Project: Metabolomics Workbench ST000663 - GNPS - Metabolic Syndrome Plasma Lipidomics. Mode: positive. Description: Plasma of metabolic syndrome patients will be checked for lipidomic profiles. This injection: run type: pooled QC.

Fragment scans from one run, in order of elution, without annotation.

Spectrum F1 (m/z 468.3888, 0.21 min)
Mass, rel. int.
89.0570, 12
127.1164, 16
133.0854, 13
177.1183, 7
283.1756, 97
451.3661, 27
468.3932, 100

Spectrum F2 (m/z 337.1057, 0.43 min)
Mass, rel. int.
93.0675, 4
236.0999, 34
337.1053, 100

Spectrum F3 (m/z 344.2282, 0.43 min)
Mass, rel. int.
89.0611, 9
133.0819, 19
152.0581, 9
215.0281, 9
283.1711, 10
309.1567, 34
327.0803, 100
327.1562, 13
327.2029, 89
344.2299, 58

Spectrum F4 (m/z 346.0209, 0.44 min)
Mass, rel. int.
115.1241, 9
198.0607, 7
258.0379, 9
284.0123, 16
284.0225, 14
293.2023, 6
302.0108, 6
302.0290, 22
329.1496, 5
346.0194, 100

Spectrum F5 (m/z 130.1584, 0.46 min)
Mass, rel. int.
57.0714, 25
130.1597, 100

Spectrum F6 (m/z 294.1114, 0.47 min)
Mass, rel. int.
103.0545, 20
157.0467, 10
203.0895, 4
203.1072, 5
206.0952, 12
234.0920, 21
276.0991, 46
277.1285, 22
277.1531, 5
294.1133, 100

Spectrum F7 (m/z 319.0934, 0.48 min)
Mass, rel. int.
129.0747, 11
131.0972, 7
145.0633, 25
145.0994, 7
155.0863, 11
165.0939, 7
201.0884, 32
301.1544, 7
301.1735, 10
319.0938, 100

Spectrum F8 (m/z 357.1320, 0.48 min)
Mass, rel. int.
134.0960, 28
147.0434, 12
148.0480, 7
203.0659, 7
204.0758, 10
264.0548, 14
282.0562, 6
304.1461, 16
322.1516, 100
357.1270, 91

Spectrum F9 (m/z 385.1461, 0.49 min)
Mass, rel. int.
59.0497, 9
59.0623, 4
139.0600, 31
152.0684, 4
239.0666, 13
325.1344, 21
350.1834, 5
350.2402, 11
385.1443, 100

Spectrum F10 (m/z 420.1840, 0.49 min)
Mass, rel. int.
189.0824, 6
207.1163, 13
249.1319, 11
267.1324, 13
309.1511, 75
362.1139, 9
385.1393, 100
403.1549, 14
403.1668, 5
420.1779, 45

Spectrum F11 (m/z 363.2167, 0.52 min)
Mass, rel. int.
183.0624, 13
183.0797, 10
201.0802, 8
242.9855, 18
243.1029, 7
259.0320, 11
263.1047, 7
300.0177, 10
302.0244, 7
346.0231, 100

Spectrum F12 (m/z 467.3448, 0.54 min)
Mass, rel. int.
319.0555, 22
338.0319, 13
339.2737, 13
394.0928, 100
414.2996, 98
432.3168, 35
449.3193, 15
450.1510, 48
450.3213, 70
467.3416, 31

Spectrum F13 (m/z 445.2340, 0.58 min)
Mass, rel. int.
59.0622, 30
121.0652, 2
241.1294, 4
296.9972, 5
315.0167, 4
445.2340, 100

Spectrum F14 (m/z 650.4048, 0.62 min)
Mass, rel. int.
119.0866, 12
135.0780, 6
219.1732, 100
415.2142, 32
432.2315, 14
650.4025, 88

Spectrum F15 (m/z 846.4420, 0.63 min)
Mass, rel. int.
119.0854, 13
281.1382, 6
415.2130, 100
432.2386, 40
846.4442, 26

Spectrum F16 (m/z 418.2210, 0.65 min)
Mass, rel. int.
119.0870, 35
120.0899, 20
121.0937, 11
122.0916, 7
135.0810, 7
136.0842, 1
256.9676, 6
401.2609, 17
418.2225, 100

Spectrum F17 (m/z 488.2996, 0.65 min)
Mass, rel. int.
74.0976, 28
119.0856, 7
135.0782, 2
368.1130, 1
415.2181, 11
471.3444, 2
488.3026, 100

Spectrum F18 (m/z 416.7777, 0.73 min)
Mass, rel. int.
119.0853, 100
120.0894, 57
135.0803, 6

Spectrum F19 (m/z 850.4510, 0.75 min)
Mass, rel. int.
119.0865, 25
415.2117, 44
416.2149, 80
417.2185, 100
418.2210, 78
419.2216, 31
433.2426, 34
434.2456, 43
435.2452, 34
850.4494, 60

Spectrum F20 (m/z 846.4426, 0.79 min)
Mass, rel. int.
119.0858, 10
281.1392, 7
415.2129, 100
432.2394, 28
846.4441, 15

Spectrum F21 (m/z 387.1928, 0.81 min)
Mass, rel. int.
175.0142, 38
231.0783, 5
275.0666, 11
327.0759, 3
331.1296, 86
387.1961, 100

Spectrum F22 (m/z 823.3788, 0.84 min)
Mass, rel. int.
409.1740, 12
415.2116, 7
416.2203, 6
437.1925, 100
823.3795, 45

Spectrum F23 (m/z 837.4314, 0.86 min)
Mass, rel. int.
287.1452, 4
421.2180, 75
422.2231, 100
423.2243, 76
437.1932, 14
837.4328, 74

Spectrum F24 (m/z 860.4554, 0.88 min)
Mass, rel. int.
119.0831, 9
133.1010, 10
295.1590, 7
415.2036, 19
429.2271, 100
432.2372, 16
437.1944, 15
445.2496, 8
446.2541, 84
860.4681, 21

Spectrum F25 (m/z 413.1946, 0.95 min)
Mass, rel. int.
105.0720, 8
119.0819, 8
129.0536, 6
130.9855, 4
133.0637, 100
206.9850, 8
279.1200, 46
353.0433, 14
413.1934, 78

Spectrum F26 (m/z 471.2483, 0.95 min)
Mass, rel. int.
59.0626, 20
59.0699, 4
411.1223, 4
427.3751, 8
453.1534, 8
471.2465, 100

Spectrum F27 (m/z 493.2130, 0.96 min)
Mass, rel. int.
88.1129, 23
251.0522, 25
331.1293, 28
364.1718, 42
395.1047, 100
420.2311, 64
432.9894, 32
433.1467, 32
451.1688, 50
476.3061, 61

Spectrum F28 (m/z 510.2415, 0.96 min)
Mass, rel. int.
331.1304, 27
377.0862, 18
387.2003, 11
395.1021, 53
433.1553, 16
451.1640, 91
457.3648, 9
475.3728, 20
493.2101, 100
510.2379, 18

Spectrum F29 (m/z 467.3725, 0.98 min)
Mass, rel. int.
319.1107, 35
389.3511, 39
394.0843, 96
407.1821, 25
413.3400, 78
431.3434, 74
449.3789, 30
450.1551, 59
450.3365, 24
467.3660, 100

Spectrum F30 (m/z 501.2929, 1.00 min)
Mass, rel. int.
59.0629, 9
119.0866, 7
274.8753, 6
292.9014, 9
381.1516, 7
441.1106, 10
441.1308, 16
484.2425, 6
484.3834, 6
501.2931, 100
